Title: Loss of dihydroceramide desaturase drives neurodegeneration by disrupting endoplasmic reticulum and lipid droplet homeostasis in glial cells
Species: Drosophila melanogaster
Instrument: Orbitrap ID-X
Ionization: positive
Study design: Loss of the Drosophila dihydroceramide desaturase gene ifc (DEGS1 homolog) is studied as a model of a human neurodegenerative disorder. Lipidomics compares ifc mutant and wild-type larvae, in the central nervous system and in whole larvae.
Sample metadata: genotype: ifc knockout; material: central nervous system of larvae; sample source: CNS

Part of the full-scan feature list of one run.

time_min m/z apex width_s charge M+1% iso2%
2.27 551.298 2.9e5 5 1 30 6
2.27 573.280 1.0e5 4 1 32 -
2.27 596.356 9.0e4 5 1 31 -
2.28 640.382 2.7e5 4 1 33 7
2.28 617.306 1.7e5 4 1 30 9
2.28 621.455 7.2e4 5 - - -
2.29 643.468 7.7e4 5 - - -
2.30 876.508 2.8e5 4 1 43 12
2.30 816.487 2.3e5 3 1 35 11
2.30 771.429 2.2e5 4 1 45 9
2.30 661.332 2.0e5 4 1 29 7
2.30 705.359 1.4e5 4 1 28 9
2.30 920.534 1.1e5 4 1 46 -
2.30 749.385 1.0e5 4 1 34 -
2.30 860.513 9.0e4 4 1 39 14
2.30 599.442 7.6e4 4 2 67 -
2.30 815.455 7.3e4 4 1 44 -
2.30 793.411 6.3e4 4 1 49 -
2.30 621.957 5.8e4 5 2 43 -
2.30 364.260 5.6e4 5 1 27 -
2.30 555.416 5.2e4 4 2 57 -
2.30 577.429 5.2e4 5 2 84 -
2.30 533.403 4.6e4 4 2 48 -
2.30 837.437 4.0e4 4 1 52 -
2.33 387.193 2.2e5 5 1 21 -
2.33 474.298 1.0e5 5 1 27 -
2.34 488.314 8.7e4 5 1 27 -
2.38 281.111 4.3e4 8 1 24 -
2.38 502.316 2.6e5 5 1 30 5
2.38 488.301 9.8e4 5 1 31 -
2.38 516.332 7.7e4 6 1 34 -
2.38 616.463 5.4e4 9 - - -
2.42 353.107 8.3e4 6 1 20 -
2.43 544.327 4.2e4 4 1 33 -
2.43 502.280 5.8e4 4 1 28 -
2.46 716.516 4.5e4 6 2 74 -
2.48 694.503 5.7e4 6 2 74 -
2.48 606.450 5.7e4 6 - - -
2.49 650.476 7.6e4 5 2 69 -
2.49 672.489 6.4e4 6 2 70 -
2.49 424.327 5.6e4 5 1 24 -
2.50 628.463 6.2e4 6 - - -
2.52 584.437 4.1e4 6 2 61 -
2.57 590.385 1.1e5 7 2 74 -
2.57 526.359 1.1e5 4 1 27 -
2.57 354.240 6.8e4 4 1 15 -
2.60 352.306 4.2e4 6 1 19 -
2.63 996.600 2.2e5 6 1 60 20
2.65 225.207 9.1e4 41 - - -
2.65 198.953 8.4e4 89 - - -
2.65 295.101 4.6e4 4 1 21 -
2.70 274.274 1.2e5 6 1 16 -
2.70 265.079 3.9e4 6 - - -
2.71 256.300 2.0e5 6 1 18 -
2.71 540.374 6.7e4 4 1 35 -
2.73 701.510 4.9e4 6 2 72 -
2.77 482.369 6.7e4 6 1 27 -
2.77 657.484 5.9e4 5 2 68 -
2.77 635.471 4.0e4 7 2 76 -
2.78 679.497 4.4e4 7 2 102 -
2.80 313.083 6.5e4 7 1 17 -
2.82 372.311 1.1e5 6 1 25 -
2.83 266.150 5.0e4 5 - - -
2.86 442.259 1.3e5 4 1 30 -
2.86 484.306 1.3e5 4 1 30 4
2.86 498.322 5.3e4 4 1 33 -
2.86 470.290 4.9e4 3 1 32 -
2.86 397.201 4.1e4 4 1 30 -
2.87 371.327 4.2e4 5 1 24 -
2.88 478.322 5.8e4 5 1 31 21
2.91 478.236 2.4e5 4 1 27 33
2.91 520.283 1.4e5 5 1 31 30
2.91 437.374 5.1e4 5 1 41 -
2.91 433.178 1.4e5 5 1 28 30
2.92 506.267 5.5e4 5 1 37 33
2.93 724.966 8.8e4 23 - - -
2.93 580.272 7.5e4 4 1 26 -
2.93 483.647 6.9e4 17 3 78 -
2.94 452.322 2.6e5 4 1 23 4
2.94 480.353 2.1e5 4 1 25 -
2.95 583.393 4.0e4 4 - - -
2.96 725.468 7.8e4 22 2 47 -
2.96 854.547 5.4e4 4 1 51 15
2.96 561.380 7.6e4 5 2 85 -
2.99 810.521 8.4e4 5 1 43 14
2.99 494.324 6.0e4 5 1 27 -
2.99 704.516 4.1e4 25 - - -
3.00 539.367 1.5e5 5 2 61 -
3.00 1060.699 6.5e4 5 1 65 22
3.04 766.495 1.6e5 6 1 43 11
3.04 517.353 2.9e5 5 2 57 -
3.04 1016.672 1.7e5 5 1 55 17
3.05 750.500 4.3e4 4 1 49 -
3.08 398.327 2.3e5 6 1 20 4
3.08 706.474 1.2e5 5 1 36 10
3.08 616.463 8.0e4 9 - - -
3.08 660.489 6.0e4 11 1 38 -
3.08 1000.678 5.5e4 5 1 67 21
3.11 464.814 6.7e4 5 2 43 -
3.11 956.651 1.1e5 5 1 52 25
3.11 562.395 5.4e4 5 1 29 -
3.11 639.372 4.9e4 4 - - -
3.13 572.437 1.0e5 9 1 28 -
3.13 540.411 6.7e4 7 1 29 -
3.13 912.625 2.3e5 5 1 51 17
3.13 567.364 2.0e5 5 1 35 7
3.15 442.801 5.3e4 5 - - -
3.16 611.319 4.6e4 5 1 33 -
3.18 595.345 8.3e4 5 1 41 -
3.18 905.524 4.4e4 5 1 51 -
3.18 861.497 1.2e5 4 1 42 15
3.18 845.523 9.5e4 4 1 41 16
3.18 887.603 7.9e4 6 1 21 -
3.18 518.369 6.2e4 6 1 38 -
3.18 810.686 5.3e4 4 - - -
3.18 889.550 3.9e4 5 - - -
3.19 551.319 1.6e5 4 1 31 -
3.19 528.411 1.4e5 9 1 31 -
3.19 305.168 1.1e5 5 1 19 -
3.19 567.293 8.2e4 4 - - -
3.21 494.324 2.0e5 5 1 27 -
3.21 548.370 1.3e5 4 - - -
3.21 844.579 4.4e4 5 - - -
3.23 817.471 2.6e5 4 1 47 17
3.23 801.497 2.3e5 4 1 38 12
3.23 484.385 1.8e5 7 1 23 -
3.23 474.343 7.9e4 5 1 27 -
3.23 866.620 7.0e4 3 - - -
3.23 523.267 6.8e4 4 1 20 -
3.23 572.416 6.8e4 4 1 25 -
3.23 448.291 4.9e4 66 1 20 -
3.23 852.604 4.8e4 3 1 52 -
3.23 458.348 4.7e4 6 - - -
3.23 823.552 4.1e4 5 - - -
3.27 463.267 2.2e5 5 1 20 -
3.27 528.390 9.3e4 5 1 31 -
3.27 488.349 7.9e4 5 1 15 -
3.27 779.526 5.7e4 5 - - -
3.30 440.358 2.4e5 2 1 12 -
3.30 484.363 1.3e5 3 1 18 -
3.30 468.390 1.2e5 7 1 21 -
3.30 424.363 1.2e5 5 - - -
3.30 822.594 1.1e5 4 1 41 -
3.30 396.332 1.1e5 7 - - -
3.30 370.259 9.8e4 5 - - -
3.30 210.134 9.1e4 2 - - -
3.30 708.519 8.6e4 7 - - -
3.30 808.578 6.8e4 4 1 51 -
3.30 512.416 6.6e4 9 - - -
3.30 753.478 6.1e4 2 - - -
3.30 498.379 6.0e4 2 - - -
3.30 556.442 4.7e4 2 - - -
3.30 440.337 4.7e4 4 - - -
3.30 379.305 4.0e4 7 - - -
3.30 753.551 4.0e4 3 - - -
3.30 420.244 4.0e4 2 - - -
3.30 419.241 7.5e4 5 - - -
3.30 470.348 4.7e4 4 1 31 -
3.33 778.567 1.5e5 4 1 37 -
3.33 735.500 1.1e5 3 - - -
3.33 764.552 6.1e4 4 - - -
3.33 709.522 5.2e4 3 - - -
3.33 722.505 4.9e4 4 1 31 -
3.37 664.490 2.5e5 5 - - -
3.37 946.772 1.9e5 2 - - -
3.37 757.774 1.1e5 2 - - -
3.37 452.277 9.6e4 6 - - -
3.37 267.172 9.3e4 4 - - -
3.37 1145.810 8.2e4 2 - - -
3.37 531.408 7.1e4 2 - - -
3.37 1144.718 6.8e4 4 - - -
3.37 550.870 6.4e4 2 - - -
3.37 1254.732 6.1e4 2 - - -
3.37 1160.685 6.0e4 2 - - -
3.37 1320.681 6.0e4 2 - - -
3.37 1006.702 6.0e4 2 - - -
3.37 430.875 5.7e4 2 - - -
3.37 1299.792 5.5e4 3 - - -
3.37 204.089 5.1e4 2 - - -
3.37 450.940 5.0e4 2 - - -
3.37 830.738 4.9e4 2 - - -
3.37 688.394 4.7e4 2 - - -
3.37 530.348 4.1e4 4 - - -
3.37 823.720 4.0e4 4 1 36 -
3.37 603.793 1.9e5 2 1 5 -
3.37 427.829 1.0e5 2 - - -
3.37 465.904 9.0e4 5 - - -
3.37 687.395 6.5e4 3 - - -
3.37 810.686 6.4e4 2 - - -
3.37 625.774 5.7e4 2 - - -
3.37 449.811 4.3e4 2 - - -
3.40 691.474 2.1e5 3 - - -
3.40 734.541 1.8e5 3 1 51 -
3.40 647.436 1.4e5 2 1 19 -
3.40 720.526 1.2e5 3 1 50 -
3.40 531.408 1.1e5 2 - - -
3.40 748.557 6.8e4 4 1 35 -
3.40 665.493 5.8e4 4 - - -
3.40 678.478 5.1e4 4 - - -
3.40 422.873 4.6e4 2 - - -
